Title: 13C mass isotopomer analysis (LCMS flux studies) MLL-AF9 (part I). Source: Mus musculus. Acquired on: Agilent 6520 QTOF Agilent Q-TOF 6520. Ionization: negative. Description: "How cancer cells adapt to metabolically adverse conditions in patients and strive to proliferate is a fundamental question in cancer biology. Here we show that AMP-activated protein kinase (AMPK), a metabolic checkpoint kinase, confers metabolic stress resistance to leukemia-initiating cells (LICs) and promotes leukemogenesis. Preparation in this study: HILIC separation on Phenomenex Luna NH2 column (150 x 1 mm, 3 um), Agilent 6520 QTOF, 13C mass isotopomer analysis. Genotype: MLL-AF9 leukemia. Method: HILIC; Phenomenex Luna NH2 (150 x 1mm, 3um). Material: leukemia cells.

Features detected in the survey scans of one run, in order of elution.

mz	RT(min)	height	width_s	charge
316.064	10.41	1.3e3	21	-
775.902	10.42	2.3e3	36	-
285.098	10.42	1.8e3	80	-
701.504	10.42	1.2e3	19	-
111.010	10.44	1.6e3	18	-
818.577	10.44	1.5e3	53	-
316.979	10.47	2.2e3	40	-
741.525	10.47	1.9e3	89	-
197.808	10.47	1.3e3	22	-
242.078	10.49	2.1e3	16	-
317.094	10.49	1.6e3	30	-
878.453	10.49	1.3e3	8	2
256.091	10.51	4.5e3	13	-
330.082	10.51	2.0e3	7	-
321.126	10.51	1.3e3	20	-
872.685	10.51	1.3e3	126	-
239.002	10.52	3.1e3	27	-
157.122	10.52	2.7e3	383	-
333.097	10.52	1.3e3	8	-
426.161	10.52	1.3e3	27	-
261.055	10.54	2.0e3	65	-
205.081	10.54	1.8e3	19	-
159.844	10.54	1.6e3	37	-
192.960	10.54	1.4e3	23	-
248.046	10.54	1.4e3	8	-
177.030	10.54	1.3e3	19	-
208.029	10.54	1.2e3	24	-
396.140	10.56	4.8e3	24	-
267.097	10.56	2.7e3	25	-
198.953	10.56	2.1e3	36	-
329.095	10.57	2.2e3	11	-
330.126	10.57	1.7e3	7	-
288.070	10.57	1.5e3	20	-
796.539	10.59	1.8e3	65	-
306.073	10.59	1.5e3	15	-
434.116	10.59	1.4e3	20	-
195.035	10.59	1.3e3	16	-
242.081	10.61	2.0e3	11	-
239.003	10.62	3.1e3	20	-
432.120	10.62	2.6e3	24	-
